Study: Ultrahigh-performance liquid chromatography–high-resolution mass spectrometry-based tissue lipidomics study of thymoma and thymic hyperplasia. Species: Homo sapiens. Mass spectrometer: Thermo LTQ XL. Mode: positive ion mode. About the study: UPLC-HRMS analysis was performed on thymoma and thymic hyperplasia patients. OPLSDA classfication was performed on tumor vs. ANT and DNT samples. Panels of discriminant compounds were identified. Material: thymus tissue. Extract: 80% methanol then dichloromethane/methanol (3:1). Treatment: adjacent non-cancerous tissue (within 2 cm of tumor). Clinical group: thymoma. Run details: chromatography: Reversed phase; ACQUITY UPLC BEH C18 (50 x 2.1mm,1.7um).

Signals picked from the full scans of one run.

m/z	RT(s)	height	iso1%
610.161	476	2.4e4	54
610.209	476	1.7e4	32
568.544	476	1.6e4	39
611.203	476	1.4e4	53
610.254	476	5.4e3	48
610.117	476	5.2e3	42
198.655	476	5.0e3	-
568.628	476	3.4e3	-
616.170	476	3.1e3	-
173.201	477	3.4e3	-
151.061	477	3.3e3	-
152.798	477	3.1e3	-
615.175	478	1.9e4	16
634.621	478	3.1e3	-
142.143	478	2.9e3	-
794.621	479	5.5e3	-
152.548	479	4.4e3	-
198.660	479	4.2e3	-
180.080	479	3.0e3	-
113.107	480	7.1e4	-
523.598	480	4.5e3	-
143.081	480	3.6e3	-
800.613	480	3.4e3	-
568.579	481	2.1e4	-
610.166	481	1.6e4	-
611.166	481	1.0e4	-
612.205	481	8.2e3	-
196.767	481	8.0e3	-
612.163	481	7.5e3	43
614.192	481	4.8e3	-
568.600	481	4.8e3	-
611.221	481	3.5e3	-
906.255	481	3.2e3	-
568.588	482	1.2e4	44
198.657	482	4.8e3	-
610.261	482	3.2e3	-
180.101	482	3.2e3	-
612.144	482	3.0e3	-
502.290	483	5.1e3	-
756.551	484	2.4e4	44
794.639	484	3.7e3	-
115.122	485	5.3e4	-
111.091	485	4.8e4	-
194.117	485	4.8e3	-
742.570	485	3.9e3	59
836.612	488	3.5e3	-
660.637	489	1.5e4	46
782.565	489	1.0e4	49
766.535	489	7.9e3	50
385.351	489	2.8e3	-
790.547	490	7.2e3	20
156.149	490	4.3e3	-
196.763	491	4.7e3	-
834.216	492	3.9e3	63
572.486	493	2.5e4	28
522.595	495	9.2e3	-
718.571	495	3.1e3	47
567.580	495	2.8e3	-
522.522	497	8.1e3	42
724.525	499	5.6e3	57
900.709	501	3.0e3	-
709.476	502	6.6e3	-
768.550	502	4.5e3	52
268.299	502	4.3e3	-
709.541	503	1.1e4	-
708.602	503	4.5e3	-
604.579	503	3.9e3	-
709.451	503	3.5e3	-
774.538	503	2.8e3	-
429.328	503	2.8e3	-
708.546	504	1.6e4	50
680.450	504	9.6e3	53
709.484	504	8.7e3	32
708.457	504	6.8e3	60
750.539	504	4.0e3	-
736.510	504	3.7e3	-
196.769	505	8.1e3	-
734.524	505	7.5e3	-
198.651	505	5.7e3	-
775.550	505	5.6e3	-
680.441	505	5.5e3	55
752.534	505	5.5e3	52
551.291	505	4.3e3	-
750.519	505	4.1e3	-
779.583	505	3.7e3	-
161.070	505	3.2e3	-
146.117	505	3.2e3	-
152.331	506	2.7e4	-
152.443	506	2.5e4	-
552.305	506	5.3e3	-
152.554	506	3.5e3	-
906.603	506	3.4e3	61
738.547	507	1.9e4	26
685.433	507	1.3e4	46
196.766	507	8.5e3	-
777.566	507	7.5e3	-
773.535	507	5.0e3	-
701.407	507	3.9e3	65
618.212	507	3.4e3	-
582.507	508	1.0e4	-
731.488	508	9.1e3	41
681.501	508	8.2e3	-
710.535	508	4.6e3	-
754.534	508	4.0e3	-
170.122	508	3.1e3	-
610.195	508	2.9e3	-
764.571	509	3.4e4	50
708.491	509	2.4e4	44
680.453	509	7.9e3	-
478.290	509	6.9e3	-
708.575	509	6.5e3	51
607.380	509	6.0e3	50
198.657	509	5.8e3	-
750.555	509	5.7e3	38
177.130	509	5.1e3	-
721.503	509	4.9e3	-
712.521	509	4.3e3	-
680.535	509	3.9e3	-
429.315	509	3.8e3	-
965.952	509	3.0e3	-
732.551	510	3.5e4	37
708.538	510	2.2e4	-
708.481	510	1.9e4	56
680.506	510	1.2e4	43
708.554	510	1.1e4	40
658.539	510	9.9e3	40
273.493	510	6.5e3	-
708.412	510	5.5e3	-
708.436	510	5.2e3	-
722.523	510	4.8e3	-
709.464	510	4.1e3	-
496.231	510	3.8e3	-
551.311	510	3.3e3	-
196.764	511	9.2e3	-
807.613	511	9.1e3	55
607.370	511	5.9e3	-
778.570	511	3.9e3	-
583.510	511	3.9e3	-
776.555	511	3.6e3	-
125.986	511	3.5e3	-
771.606	512	2.7e4	27
708.567	512	8.1e3	-
610.538	512	8.0e3	39
495.226	512	5.1e3	-
608.377	512	4.9e3	-
837.618	512	4.6e3	-
719.603	512	4.4e3	-
218.060	512	2.7e3	-
112.075	513	4.3e3	-
686.570	514	8.9e3	41
551.297	514	6.4e3	53
113.107	516	7.2e4	-
713.588	516	4.2e3	-
196.761	517	4.9e3	-
198.660	517	3.5e3	-
116.106	518	1.6e4	-
684.553	518	5.6e3	56
712.584	519	8.0e3	-
145.169	520	6.4e4	-
437.344	520	9.5e3	-
517.427	520	2.8e3	-
636.554	522	1.6e4	43
132.101	523	7.1e4	-
324.216	523	1.9e4	-
726.541	523	5.5e3	50
752.555	524	6.5e3	43
611.606	524	4.2e3	-
607.362	524	3.8e3	-
701.530	524	3.0e3	-
520.505	525	5.2e3	-
684.200	525	2.7e3	-
734.535	527	3.3e4	60
734.612	527	2.0e4	-
735.537	527	1.4e4	-
520.508	527	8.9e3	39
731.568	527	7.1e3	-
700.526	527	7.0e3	-
838.555	527	5.1e3	-
856.684	527	3.0e3	-
734.543	529	4.3e4	46
734.603	529	3.5e4	30
756.549	529	1.8e4	-
734.483	529	7.6e3	40
609.526	529	6.7e3	-
640.621	529	5.1e3	-
112.050	529	3.0e3	-
244.190	529	2.9e3	-
735.594	530	2.0e4	26
814.555	530	1.7e4	48
731.556	530	3.7e3	-
754.588	530	3.3e3	-
734.822	530	3.2e3	-
429.320	530	3.2e3	-
731.629	531	1.3e4	48
183.644	531	7.9e3	-
798.597	531	4.6e3	-
822.538	531	3.7e3	-
183.895	531	3.6e3	-
731.657	531	3.5e3	-
608.523	532	1.6e4	-
